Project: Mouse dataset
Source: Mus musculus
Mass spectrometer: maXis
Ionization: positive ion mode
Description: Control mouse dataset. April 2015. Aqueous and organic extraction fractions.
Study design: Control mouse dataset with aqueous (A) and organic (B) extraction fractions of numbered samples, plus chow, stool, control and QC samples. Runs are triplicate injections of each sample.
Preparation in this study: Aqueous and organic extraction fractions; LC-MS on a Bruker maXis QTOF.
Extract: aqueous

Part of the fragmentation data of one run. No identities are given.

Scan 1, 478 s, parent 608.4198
very strong [over 60%]	357.279
strong [25 to 60%]	358.281, 431.245, 449.256
medium [5 to 25%]	195.136, 247.165, 413.235, 432.248, 450.258, 467.269

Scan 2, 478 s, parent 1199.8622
very strong [over 60%]	415.282
strong [25 to 60%]	416.285
medium [5 to 25%]	433.292, 807.573, 808.574
weak [up to 5%]	417.288, 434.293, 435.295, 809.579

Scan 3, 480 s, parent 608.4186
very strong [over 60%]	357.278
strong [25 to 60%]	431.249, 449.256
medium [5 to 25%]	275.203, 358.282, 413.235, 417.233, 432.243, 450.260, 467.268

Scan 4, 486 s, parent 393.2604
very strong [over 60%]	393.260
medium [5 to 25%]	159.109, 173.013, 188.096, 200.173, 208.201, 210.977, 321.263, 323.035, 367.168

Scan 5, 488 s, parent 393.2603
very strong [over 60%]	393.262
medium [5 to 25%]	95.085, 135.120, 144.032, 261.190, 270.981, 272.096, 296.990, 341.119, 357.267

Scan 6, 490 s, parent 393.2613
very strong [over 60%]	393.259
medium [5 to 25%]	391.246
weak [up to 5%]	131.094, 184.064, 195.062, 206.047, 276.162, 281.131, 290.981, 373.224

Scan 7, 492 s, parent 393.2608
very strong [over 60%]	393.260
strong [25 to 60%]	391.245
medium [5 to 25%]	267.163
weak [up to 5%]	137.980, 144.102, 182.983, 267.978, 270.303, 325.170, 356.958

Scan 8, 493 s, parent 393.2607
very strong [over 60%]	393.260
strong [25 to 60%]	391.245
medium [5 to 25%]	149.021, 184.071, 282.130
weak [up to 5%]	144.118, 147.117, 149.134, 281.105, 281.130

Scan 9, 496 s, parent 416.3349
very strong [over 60%]	416.336
medium [5 to 25%]	119.084, 133.066, 144.103, 145.047, 188.232, 204.114, 228.028, 292.092, 339.253

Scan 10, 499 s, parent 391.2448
very strong [over 60%]	391.243
medium [5 to 25%]	245.140
weak [up to 5%]	110.037, 145.000, 163.154, 287.059, 307.037, 333.171, 351.185, 357.299

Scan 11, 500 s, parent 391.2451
very strong [over 60%]	391.243
weak [up to 5%]	147.117, 156.097, 175.087, 233.129, 240.899, 273.108, 349.098, 349.168, 389.216

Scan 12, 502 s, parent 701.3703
very strong [over 60%]	701.370
medium [5 to 25%]	539.318
weak [up to 5%]	184.074, 333.170, 335.221, 347.094, 359.672, 391.246, 540.317, 541.322

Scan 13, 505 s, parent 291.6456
very strong [over 60%]	125.000, 184.072
strong [25 to 60%]	136.932, 162.947, 180.958
medium [5 to 25%]	104.108, 166.064, 181.027, 198.964, 240.100

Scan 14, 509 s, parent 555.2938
very strong [over 60%]	155.010
strong [25 to 60%]	184.073, 313.274
medium [5 to 25%]	98.984, 104.109, 301.014, 317.060, 455.190, 483.253, 520.321

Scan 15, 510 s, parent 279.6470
very strong [over 60%]	184.073
strong [25 to 60%]	104.107, 112.991, 136.931, 162.946, 180.956
medium [5 to 25%]	118.920, 124.999, 192.956, 198.967

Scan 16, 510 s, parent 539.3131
very strong [over 60%]	483.248
strong [25 to 60%]	104.107
medium [5 to 25%]	146.982, 184.073, 337.273, 473.197, 484.251, 502.328
weak [up to 5%]	337.204, 539.312

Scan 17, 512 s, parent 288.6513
very strong [over 60%]	124.999, 136.931, 184.072, 240.099
strong [25 to 60%]	112.989, 154.940, 162.945, 180.955, 181.026, 192.957

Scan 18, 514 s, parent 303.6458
very strong [over 60%]	104.106, 162.946, 184.073
strong [25 to 60%]	98.981, 112.991, 118.917, 125.000, 136.929, 154.941, 180.956

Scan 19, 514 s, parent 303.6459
very strong [over 60%]	184.074
strong [25 to 60%]	112.990, 118.919, 125.000, 136.931, 154.942, 162.945, 180.957, 192.956, 210.968

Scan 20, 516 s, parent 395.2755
very strong [over 60%]	395.276
medium [5 to 25%]	136.929, 154.944, 184.073, 186.133, 192.953, 210.961, 213.938, 265.084, 393.259

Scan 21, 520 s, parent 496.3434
very strong [over 60%]	184.076
strong [25 to 60%]	104.108, 496.342
medium [5 to 25%]	125.001, 185.077, 258.110, 313.274, 478.330
weak [up to 5%]	166.063, 479.332

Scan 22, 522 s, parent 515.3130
very strong [over 60%]	459.248
strong [25 to 60%]	104.107
medium [5 to 25%]	146.982, 184.073, 313.273, 460.251, 478.328, 485.775, 515.312
weak [up to 5%]	162.946

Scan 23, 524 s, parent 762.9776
very strong [over 60%]	104.107
strong [25 to 60%]	459.247, 515.312, 518.320
medium [5 to 25%]	184.073, 478.326, 496.338, 515.813, 516.316, 762.975

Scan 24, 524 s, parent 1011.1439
very strong [over 60%]	518.321
strong [25 to 60%]	104.107, 459.248
medium [5 to 25%]	460.251, 496.340, 519.324, 1011.146
weak [up to 5%]	510.353, 515.313, 520.324

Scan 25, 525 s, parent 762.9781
very strong [over 60%]	104.107
strong [25 to 60%]	184.073, 459.250, 515.314
medium [5 to 25%]	478.328, 485.776, 496.338, 515.815, 518.319, 762.977

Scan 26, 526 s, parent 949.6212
very strong [over 60%]	496.339
strong [25 to 60%]	497.343
medium [5 to 25%]	104.106, 184.073, 478.328, 498.343, 518.320
weak [up to 5%]	459.248, 479.329, 519.326

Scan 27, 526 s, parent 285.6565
very strong [over 60%]	184.074
strong [25 to 60%]	112.992, 118.921, 136.930, 162.946, 180.957, 192.957
medium [5 to 25%]	104.108, 125.000, 210.968

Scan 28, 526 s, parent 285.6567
very strong [over 60%]	112.991, 136.931, 184.073
strong [25 to 60%]	104.106, 118.921, 125.001, 154.942, 162.947, 180.958, 210.968

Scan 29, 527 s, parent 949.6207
very strong [over 60%]	496.338
strong [25 to 60%]	497.341
medium [5 to 25%]	104.107, 184.073, 459.238, 478.327, 498.354, 518.316
weak [up to 5%]	258.107, 519.324

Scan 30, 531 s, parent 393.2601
very strong [over 60%]	393.260
strong [25 to 60%]	136.932
medium [5 to 25%]	154.942, 184.088, 192.955, 210.967, 224.066, 293.180, 343.166, 375.157

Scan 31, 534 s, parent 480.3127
very strong [over 60%]	184.073, 339.289
strong [25 to 60%]	104.107, 125.000
medium [5 to 25%]	166.063, 181.026, 240.099, 308.293, 340.292
weak [up to 5%]	309.296

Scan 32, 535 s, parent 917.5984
very strong [over 60%]	480.343
strong [25 to 60%]	339.289
medium [5 to 25%]	104.107, 438.297, 462.299, 481.345, 482.355, 485.265, 544.334
weak [up to 5%]	266.285

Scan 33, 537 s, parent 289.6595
very strong [over 60%]	112.992, 184.074
strong [25 to 60%]	104.107, 125.000, 136.930, 154.940, 162.944, 237.991
medium [5 to 25%]	198.970, 256.003

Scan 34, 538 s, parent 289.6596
very strong [over 60%]	184.073
strong [25 to 60%]	112.990, 118.920, 136.931, 154.944, 162.948, 166.062, 192.956, 210.966
medium [5 to 25%]	104.109

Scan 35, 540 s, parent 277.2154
very strong [over 60%]	136.930, 154.942, 184.073
strong [25 to 60%]	118.920, 135.115, 162.946, 192.957, 210.969
medium [5 to 25%]	130.999, 149.131

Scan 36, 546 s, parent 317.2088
very strong [over 60%]	110.974, 149.132, 181.058, 184.073, 317.209
strong [25 to 60%]	105.069, 128.982, 149.061, 189.157, 221.082

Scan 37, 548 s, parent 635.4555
very strong [over 60%]	337.204, 355.215
medium [5 to 25%]	319.193, 338.207, 339.190, 356.217, 357.218, 635.451
weak [up to 5%]	320.199, 373.227

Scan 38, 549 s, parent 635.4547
very strong [over 60%]	337.204, 355.215
strong [25 to 60%]	339.191
medium [5 to 25%]	319.193, 338.208, 340.196, 343.220, 356.217, 373.228, 635.449

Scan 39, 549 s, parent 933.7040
very strong [over 60%]	339.189, 355.216, 635.454
strong [25 to 60%]	337.204, 636.456
medium [5 to 25%]	338.207, 340.193, 356.217, 631.423, 632.432

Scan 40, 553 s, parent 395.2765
very strong [over 60%]	395.276
strong [25 to 60%]	199.036
medium [5 to 25%]	155.008, 187.000, 281.082, 327.186, 333.167, 335.160, 355.182, 393.257

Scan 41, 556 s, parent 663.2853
very strong [over 60%]	337.272
medium [5 to 25%]	155.012, 229.045, 234.973, 309.007, 317.206, 337.208, 338.273, 339.273, 367.218

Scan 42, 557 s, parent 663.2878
very strong [over 60%]	337.272
strong [25 to 60%]	155.009
medium [5 to 25%]	109.099, 111.081, 121.100, 173.019, 175.144, 291.003, 317.211, 338.275

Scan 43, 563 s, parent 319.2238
very strong [over 60%]	319.225
medium [5 to 25%]	111.043, 119.081, 133.068, 147.112, 154.995, 193.030, 228.000, 230.906, 251.105

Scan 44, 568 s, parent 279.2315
very strong [over 60%]	118.919, 125.003, 136.931, 184.072
strong [25 to 60%]	104.107, 112.993, 149.025, 154.940, 162.948, 210.965

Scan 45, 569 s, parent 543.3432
very strong [over 60%]	487.278
strong [25 to 60%]	104.107, 341.304
medium [5 to 25%]	146.982, 184.073, 443.250, 488.283, 506.366, 541.330, 543.341

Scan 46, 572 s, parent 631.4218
very strong [over 60%]	335.190, 353.199
medium [5 to 25%]	235.099, 319.220, 326.245, 355.209, 371.208, 457.717, 487.273, 631.418

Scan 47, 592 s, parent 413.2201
very strong [over 60%]	293.179, 311.187
strong [25 to 60%]	312.191, 329.197
medium [5 to 25%]	294.182, 317.171, 319.199, 330.204, 337.216, 355.228

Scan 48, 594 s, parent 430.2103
very strong [over 60%]	293.177, 311.189
strong [25 to 60%]	307.138, 329.200
medium [5 to 25%]	165.089, 194.001, 230.012, 285.177, 309.163, 351.252

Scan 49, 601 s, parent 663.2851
very strong [over 60%]	337.273
strong [25 to 60%]	155.010
medium [5 to 25%]	98.985, 177.162, 211.033, 229.048, 263.232, 291.002, 338.276, 622.023

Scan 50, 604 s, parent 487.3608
very strong [over 60%]	487.357
strong [25 to 60%]	313.272, 485.326
medium [5 to 25%]	314.268, 319.189, 320.193, 334.131, 337.204, 354.698, 398.269

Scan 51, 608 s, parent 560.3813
very strong [over 60%]	263.235, 335.166
strong [25 to 60%]	175.147, 209.117, 215.021, 241.024, 243.014, 337.169, 337.277, 386.257

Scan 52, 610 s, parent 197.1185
very strong [over 60%]	130.999
strong [25 to 60%]	112.989
medium [5 to 25%]	93.068, 95.084, 98.978, 100.987, 102.970, 149.012, 150.018, 153.012

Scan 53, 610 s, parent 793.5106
very strong [over 60%]	319.194, 337.204, 393.230
strong [25 to 60%]	439.235
medium [5 to 25%]	320.197, 338.207, 355.215, 394.234, 395.235, 440.238

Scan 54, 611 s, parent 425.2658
very strong [over 60%]	425.268
strong [25 to 60%]	161.026, 337.207
medium [5 to 25%]	162.032, 171.115, 231.173, 303.214, 319.195, 321.229, 335.160

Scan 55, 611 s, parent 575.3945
very strong [over 60%]	221.118, 398.256
strong [25 to 60%]	130.999, 337.205, 367.193
medium [5 to 25%]	145.100, 175.097, 319.191, 374.252, 398.760

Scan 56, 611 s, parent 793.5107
very strong [over 60%]	319.194, 337.204, 393.230
strong [25 to 60%]	439.235
medium [5 to 25%]	320.196, 338.207, 355.214, 394.233, 440.242
weak [up to 5%]	395.232

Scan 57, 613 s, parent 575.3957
very strong [over 60%]	131.000, 221.118
strong [25 to 60%]	147.120, 337.205, 367.196, 398.250, 399.245
medium [5 to 25%]	197.119, 331.173, 377.266

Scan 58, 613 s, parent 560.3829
very strong [over 60%]	263.237, 335.167, 411.197
strong [25 to 60%]	131.002, 161.134, 197.119, 209.118, 245.227, 257.031, 337.268

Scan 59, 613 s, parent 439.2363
very strong [over 60%]	319.194, 337.204
medium [5 to 25%]	320.196, 321.204, 338.208, 339.209, 355.215, 393.227
weak [up to 5%]	356.218, 361.235

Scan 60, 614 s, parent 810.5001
very strong [over 60%]	319.194, 337.204, 456.226
strong [25 to 60%]	393.231
medium [5 to 25%]	184.073, 320.196, 338.207, 394.234, 411.204, 457.224

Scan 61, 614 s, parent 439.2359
very strong [over 60%]	319.194, 337.203
strong [25 to 60%]	338.207
medium [5 to 25%]	320.198, 321.203, 355.212
weak [up to 5%]	137.019, 171.116, 339.202, 393.228

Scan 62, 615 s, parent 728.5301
very strong [over 60%]	374.257
strong [25 to 60%]	374.759, 377.266
medium [5 to 25%]	197.118, 206.124, 243.141, 319.193, 337.205, 375.259, 378.268

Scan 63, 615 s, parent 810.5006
very strong [over 60%]	319.197, 337.203, 393.229, 456.226
strong [25 to 60%]	457.230
medium [5 to 25%]	184.073, 320.196, 338.209, 355.216, 394.235

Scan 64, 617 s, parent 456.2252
very strong [over 60%]	337.205
strong [25 to 60%]	319.192, 338.206
medium [5 to 25%]	166.983, 203.177, 211.080, 313.271, 320.198, 355.213, 361.220

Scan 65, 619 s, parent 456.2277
very strong [over 60%]	319.195, 337.205
medium [5 to 25%]	193.989, 201.008, 221.020, 320.196, 321.193, 335.168, 338.208, 355.225

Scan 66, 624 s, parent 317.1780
very strong [over 60%]	317.178
medium [5 to 25%]	110.974, 111.979, 119.014, 151.041, 159.083, 209.080, 223.076, 293.150, 315.161

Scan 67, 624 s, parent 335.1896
very strong [over 60%]	130.999, 317.177, 335.190
strong [25 to 60%]	149.013, 152.996, 155.002, 170.996, 193.031, 199.003, 318.179

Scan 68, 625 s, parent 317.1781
very strong [over 60%]	317.178
medium [5 to 25%]	97.969, 110.979, 128.983, 137.029, 146.996, 151.039, 185.051, 190.052, 245.108

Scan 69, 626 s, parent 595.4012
very strong [over 60%]	317.178
strong [25 to 60%]	318.181, 335.188
medium [5 to 25%]	301.200, 336.194
weak [up to 5%]	303.213, 319.195, 319.976, 337.198, 341.177

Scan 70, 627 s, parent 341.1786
very strong [over 60%]	341.176
strong [25 to 60%]	317.177
medium [5 to 25%]	183.031, 223.061, 301.196, 318.182, 319.218, 323.191, 331.217, 335.190

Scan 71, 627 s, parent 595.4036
very strong [over 60%]	317.177
strong [25 to 60%]	318.179, 335.188
medium [5 to 25%]	301.205, 319.186, 336.195, 337.196, 462.267
weak [up to 5%]	339.290, 341.184

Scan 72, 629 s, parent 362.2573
very strong [over 60%]	317.176
strong [25 to 60%]	318.179, 335.189
medium [5 to 25%]	97.971, 131.001, 199.155, 223.048, 319.193, 331.216, 336.189

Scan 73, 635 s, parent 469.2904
very strong [over 60%]	469.292
strong [25 to 60%]	343.224
medium [5 to 25%]	221.177, 253.138, 317.170, 319.193, 335.194, 339.277, 344.228, 363.865

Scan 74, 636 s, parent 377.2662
very strong [over 60%]	311.188
strong [25 to 60%]	293.180, 329.200
medium [5 to 25%]	153.023, 266.092, 294.177, 317.178, 335.197, 341.947, 377.267

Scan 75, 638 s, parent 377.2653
very strong [over 60%]	293.178, 311.189
strong [25 to 60%]	329.197
medium [5 to 25%]	131.001, 151.039, 166.992, 294.187, 304.117, 312.188, 377.263

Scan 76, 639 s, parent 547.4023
very strong [over 60%]	293.178, 311.188
strong [25 to 60%]	329.199
medium [5 to 25%]	294.178, 295.177, 312.190, 330.200, 461.263, 545.402
weak [up to 5%]	313.205

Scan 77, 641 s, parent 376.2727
very strong [over 60%]	112.028, 321.210, 339.220
strong [25 to 60%]	131.002, 223.048
medium [5 to 25%]	149.014, 244.148, 322.214, 337.207, 357.229

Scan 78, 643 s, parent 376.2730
very strong [over 60%]	112.027, 131.001, 339.219
strong [25 to 60%]	223.048, 321.210
medium [5 to 25%]	149.011, 244.150, 322.212, 340.222, 357.229

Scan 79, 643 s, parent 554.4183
very strong [over 60%]	112.028, 244.150, 376.272
strong [25 to 60%]	131.001, 223.048, 321.209, 339.218, 376.774
medium [5 to 25%]	357.231, 377.274

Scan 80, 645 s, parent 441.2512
very strong [over 60%]	321.208, 339.221
strong [25 to 60%]	322.212, 340.221, 357.231
medium [5 to 25%]	323.221, 337.200, 338.207, 341.227, 358.231

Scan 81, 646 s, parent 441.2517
very strong [over 60%]	321.208, 339.219
strong [25 to 60%]	357.229
medium [5 to 25%]	131.001, 178.019, 322.209, 323.219, 337.198, 340.223, 395.242

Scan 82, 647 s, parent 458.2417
very strong [over 60%]	321.211, 339.220
strong [25 to 60%]	322.216, 340.218, 357.233
medium [5 to 25%]	170.991, 194.005, 343.220, 358.230, 395.248

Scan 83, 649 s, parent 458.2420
very strong [over 60%]	321.210, 339.218
strong [25 to 60%]	322.216, 340.223, 357.228, 367.197
medium [5 to 25%]	233.032, 323.217, 335.167, 337.196

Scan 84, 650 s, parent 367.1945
very strong [over 60%]	367.194
medium [5 to 25%]	97.968, 105.001, 105.072, 207.073, 231.073, 237.079, 311.138, 341.266, 365.264

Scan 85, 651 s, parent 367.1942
very strong [over 60%]	367.195
medium [5 to 25%]	105.001, 145.033, 191.041, 209.049, 227.059, 231.067, 249.081, 277.110
weak [up to 5%]	147.052

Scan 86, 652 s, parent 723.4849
very strong [over 60%]	367.192
strong [25 to 60%]	368.195
medium [5 to 25%]	329.252, 351.217, 373.209, 374.211, 701.447, 702.452
weak [up to 5%]	369.203, 385.198

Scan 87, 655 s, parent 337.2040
very strong [over 60%]	319.191, 337.204
strong [25 to 60%]	131.000, 170.995, 174.992, 185.008, 186.997
medium [5 to 25%]	98.977, 156.982, 171.036

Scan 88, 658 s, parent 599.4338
very strong [over 60%]	319.194, 337.204
medium [5 to 25%]	320.198, 338.207, 355.216
weak [up to 5%]	303.218, 321.198, 339.210, 341.199, 356.217

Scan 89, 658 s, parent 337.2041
very strong [over 60%]	319.194, 337.204
strong [25 to 60%]	165.018, 167.009, 170.995, 174.992, 185.013, 189.004, 199.025
medium [5 to 25%]	143.003

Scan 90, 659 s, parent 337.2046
very strong [over 60%]	319.193, 337.205
strong [25 to 60%]	153.022, 167.012, 167.037, 170.996, 174.989, 185.009, 199.003
medium [5 to 25%]	320.194

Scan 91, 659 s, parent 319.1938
very strong [over 60%]	319.192
medium [5 to 25%]	128.987, 143.003, 147.120, 171.030, 179.074, 179.141, 190.055, 191.071, 219.112

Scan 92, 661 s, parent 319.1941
very strong [over 60%]	319.194
medium [5 to 25%]	97.964, 110.973, 115.980, 119.084, 169.109, 193.085, 200.813, 221.083, 317.177

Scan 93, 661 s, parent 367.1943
very strong [over 60%]	319.194, 337.205
strong [25 to 60%]	320.198, 338.208, 367.193
medium [5 to 25%]	210.052, 277.115, 321.195, 327.213, 355.221

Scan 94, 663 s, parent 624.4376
very strong [over 60%]	622.029
strong [25 to 60%]	343.194
medium [5 to 25%]	344.196, 361.204, 540.006
weak [up to 5%]	321.228, 362.209, 413.980, 477.990, 605.447

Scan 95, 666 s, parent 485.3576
very strong [over 60%]	337.205, 485.358
strong [25 to 60%]	319.191, 369.210
medium [5 to 25%]	155.991, 169.031, 173.097, 175.151, 321.204, 419.228

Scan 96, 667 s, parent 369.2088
very strong [over 60%]	369.209
strong [25 to 60%]	367.192
medium [5 to 25%]	233.084, 246.135, 255.083, 319.190, 325.203, 327.221, 337.203, 343.203

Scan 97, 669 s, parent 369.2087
very strong [over 60%]	369.209
strong [25 to 60%]	367.192
medium [5 to 25%]	112.990, 119.017, 205.052, 209.048, 225.079, 251.094, 327.216, 341.193

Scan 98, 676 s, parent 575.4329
very strong [over 60%]	319.194, 337.205
medium [5 to 25%]	227.079, 268.034, 286.180, 320.197, 338.213, 369.757, 451.294, 573.410

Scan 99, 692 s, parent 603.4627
very strong [over 60%]	321.210, 339.220
strong [25 to 60%]	337.204, 340.223, 357.232
medium [5 to 25%]	319.191, 322.210, 323.211, 338.207, 341.222

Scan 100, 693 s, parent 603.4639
very strong [over 60%]	321.210, 339.220
strong [25 to 60%]	340.222
medium [5 to 25%]	319.193, 320.195, 322.217, 337.204, 338.201, 341.224, 357.232
